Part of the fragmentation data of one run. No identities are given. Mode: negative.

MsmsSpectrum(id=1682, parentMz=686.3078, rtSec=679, peaks=[
    (641.572,10000),
    (642.579,4434),
    (312.293,731),
    (357.285,548),
    (313.287,451)
])

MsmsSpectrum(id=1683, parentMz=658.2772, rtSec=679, peaks=[
    (611.330,10000),
    (255.230,4565),
    (593.316,3352),
    (612.328,2947),
    (484.245,2255),
    (126.905,2139)
])

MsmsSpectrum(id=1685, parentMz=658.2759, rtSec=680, peaks=[
    (611.329,10000),
    (255.234,6558),
    (126.906,5278),
    (486.293,3120)
])

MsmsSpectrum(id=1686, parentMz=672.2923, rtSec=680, peaks=[
    (611.330,10000),
    (593.314,5190),
    (612.329,4551),
    (615.327,3142),
    (284.257,2435),
    (595.308,2372)
])

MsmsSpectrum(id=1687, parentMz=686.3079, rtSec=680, peaks=[
    (641.571,10000),
    (642.576,2788)
])

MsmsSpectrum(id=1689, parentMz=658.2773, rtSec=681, peaks=[
    (593.315,10000),
    (255.233,9077),
    (611.329,4397),
    (611.308,3831),
    (612.327,3403),
    (594.320,2695),
    (256.229,2625),
    (612.316,2625)
])

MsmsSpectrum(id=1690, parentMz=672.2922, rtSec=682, peaks=[
    (284.256,10000),
    (611.330,8550),
    (593.320,7710),
    (284.988,4199),
    (612.335,4199),
    (448.249,3511),
    (613.330,3435),
    (468.254,2825)
])

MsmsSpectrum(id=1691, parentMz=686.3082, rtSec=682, peaks=[
    (641.571,10000),
    (642.570,3472),
    (357.284,573)
])

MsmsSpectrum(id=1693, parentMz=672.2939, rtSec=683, peaks=[
    (284.257,10000),
    (611.326,9253),
    (613.335,6450),
    (612.332,5889),
    (279.227,4111),
    (593.318,3831)
])

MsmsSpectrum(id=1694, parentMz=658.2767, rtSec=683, peaks=[
    (611.324,10000),
    (255.232,8052),
    (612.325,7402),
    (576.539,5713),
    (593.316,4934)
])

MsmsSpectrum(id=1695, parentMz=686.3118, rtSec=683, peaks=[
    (641.573,10000),
    (642.576,3125),
    (126.905,1108),
    (641.545,781),
    (640.349,739),
    (476.271,710)
])

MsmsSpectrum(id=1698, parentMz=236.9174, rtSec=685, peaks=[
    (216.907,10000),
    (218.906,9434)
])

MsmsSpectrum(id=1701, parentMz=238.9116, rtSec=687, peaks=[
    (221.067,10000),
    (218.903,6665),
    (134.956,4167),
    (238.909,3083)
])

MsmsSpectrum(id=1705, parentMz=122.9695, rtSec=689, peaks=[
    (122.970,10000)
])

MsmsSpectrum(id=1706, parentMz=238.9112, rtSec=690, peaks=[
    (221.064,10000),
    (238.909,5596),
    (218.906,5503),
    (220.898,4495),
    (219.088,4404)
])

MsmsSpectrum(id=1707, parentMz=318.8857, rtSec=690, peaks=[
    (238.912,10000)
])

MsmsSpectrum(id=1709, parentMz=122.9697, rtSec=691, peaks=[
    (122.969,10000)
])

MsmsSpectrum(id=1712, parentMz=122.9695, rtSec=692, peaks=[
    (122.969,10000)
])

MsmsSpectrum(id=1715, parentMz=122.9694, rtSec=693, peaks=[
    (122.968,10000)
])

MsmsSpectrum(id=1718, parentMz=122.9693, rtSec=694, peaks=[
    (122.971,10000)
])

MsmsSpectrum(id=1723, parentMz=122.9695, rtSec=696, peaks=[
    (122.969,10000),
    (107.976,2654)
])

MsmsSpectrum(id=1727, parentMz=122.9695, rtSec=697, peaks=[
    (122.969,10000)
])

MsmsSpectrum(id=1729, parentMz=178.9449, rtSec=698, peaks=[
    (158.939,10000)
])

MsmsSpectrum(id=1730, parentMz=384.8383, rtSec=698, peaks=[
    (126.905,10000)
])

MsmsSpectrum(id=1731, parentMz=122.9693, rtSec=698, peaks=[
    (122.969,10000)
])

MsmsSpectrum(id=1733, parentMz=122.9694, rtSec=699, peaks=[
    (122.969,10000)
])

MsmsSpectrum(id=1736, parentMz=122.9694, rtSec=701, peaks=[
    (122.970,10000)
])

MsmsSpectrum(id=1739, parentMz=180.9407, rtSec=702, peaks=[
    (160.934,10000),
    (122.968,2008),
    (161.933,1141),
    (118.957,994)
])

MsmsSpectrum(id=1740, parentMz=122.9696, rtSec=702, peaks=[
    (122.970,10000)
])

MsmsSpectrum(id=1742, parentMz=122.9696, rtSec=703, peaks=[
    (122.970,10000)
])

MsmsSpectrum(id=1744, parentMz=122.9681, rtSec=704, peaks=[
    (122.970,10000)
])

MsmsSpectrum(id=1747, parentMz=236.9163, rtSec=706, peaks=[
    (216.910,10000)
])

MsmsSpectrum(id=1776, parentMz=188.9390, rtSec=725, peaks=[
    (126.905,10000),
    (188.940,1254)
])

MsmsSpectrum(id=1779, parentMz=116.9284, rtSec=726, peaks=[
    (116.928,10000)
])

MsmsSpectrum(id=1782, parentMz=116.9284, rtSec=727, peaks=[
    (116.926,10000)
])

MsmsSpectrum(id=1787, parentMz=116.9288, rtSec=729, peaks=[
    (116.927,10000)
])

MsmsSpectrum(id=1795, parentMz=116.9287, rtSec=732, peaks=[
    (116.925,10000)
])

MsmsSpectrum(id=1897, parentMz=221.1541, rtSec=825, peaks=[
    (221.154,10000)
])

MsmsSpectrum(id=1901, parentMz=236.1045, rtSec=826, peaks=[
    (192.115,10000)
])

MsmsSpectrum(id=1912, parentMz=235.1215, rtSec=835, peaks=[
    (177.087,10000),
    (235.120,9673)
])

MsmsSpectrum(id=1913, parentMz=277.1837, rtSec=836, peaks=[
    (277.185,10000)
])

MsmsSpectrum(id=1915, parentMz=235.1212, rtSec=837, peaks=[
    (235.122,10000),
    (177.091,9116)
])

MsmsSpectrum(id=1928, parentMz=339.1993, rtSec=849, peaks=[
    (339.200,10000),
    (183.011,762)
])

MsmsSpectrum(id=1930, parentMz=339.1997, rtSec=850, peaks=[
    (339.202,10000)
])

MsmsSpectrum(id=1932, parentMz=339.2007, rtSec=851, peaks=[
    (339.201,10000)
])

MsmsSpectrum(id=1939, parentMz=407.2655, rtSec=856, peaks=[
    (389.253,10000),
    (407.264,2554)
])

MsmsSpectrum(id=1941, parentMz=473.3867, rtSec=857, peaks=[
    (473.387,10000),
    (387.277,3333)
])

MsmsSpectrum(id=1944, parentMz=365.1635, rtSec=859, peaks=[
    (305.196,10000),
    (365.165,8970),
    (289.166,3093),
    (306.205,2783),
    (219.085,1959)
])

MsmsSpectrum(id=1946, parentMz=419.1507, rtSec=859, peaks=[
    (365.163,10000),
    (155.069,3030)
])

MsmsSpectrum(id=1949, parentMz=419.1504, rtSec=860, peaks=[
    (365.164,10000)
])

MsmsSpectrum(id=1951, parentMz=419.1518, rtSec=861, peaks=[
    (365.165,10000),
    (348.109,3750),
    (293.183,2566),
    (126.905,2500)
])

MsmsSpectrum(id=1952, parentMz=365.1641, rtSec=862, peaks=[
    (305.197,10000),
    (365.163,6655),
    (219.087,2306),
    (289.163,2247),
    (306.195,1470)
])

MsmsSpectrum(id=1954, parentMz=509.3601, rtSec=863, peaks=[
    (126.904,10000),
    (329.290,5522)
])

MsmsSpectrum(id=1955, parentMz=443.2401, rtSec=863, peaks=[
    (365.163,10000),
    (366.165,4519)
])

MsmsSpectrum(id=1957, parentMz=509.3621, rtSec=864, peaks=[
    (126.905,10000)
])

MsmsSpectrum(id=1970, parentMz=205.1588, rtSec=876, peaks=[
    (205.159,10000)
])

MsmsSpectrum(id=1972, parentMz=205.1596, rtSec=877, peaks=[
    (205.159,10000)
])

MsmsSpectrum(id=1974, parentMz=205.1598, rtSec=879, peaks=[
    (205.159,10000)
])

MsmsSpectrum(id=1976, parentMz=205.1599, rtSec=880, peaks=[
    (205.160,10000)
])

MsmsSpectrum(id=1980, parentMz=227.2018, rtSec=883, peaks=[
    (227.201,10000),
    (188.941,5366)
])

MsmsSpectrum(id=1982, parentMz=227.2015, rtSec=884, peaks=[
    (227.202,10000)
])

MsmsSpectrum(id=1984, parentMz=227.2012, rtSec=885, peaks=[
    (227.200,10000),
    (120.946,2327)
])

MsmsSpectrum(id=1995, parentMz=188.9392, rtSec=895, peaks=[
    (126.905,10000),
    (188.940,1584)
])

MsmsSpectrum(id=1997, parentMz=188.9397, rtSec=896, peaks=[
    (126.904,10000)
])

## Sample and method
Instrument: Bruker timsTOF
Run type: blank
Data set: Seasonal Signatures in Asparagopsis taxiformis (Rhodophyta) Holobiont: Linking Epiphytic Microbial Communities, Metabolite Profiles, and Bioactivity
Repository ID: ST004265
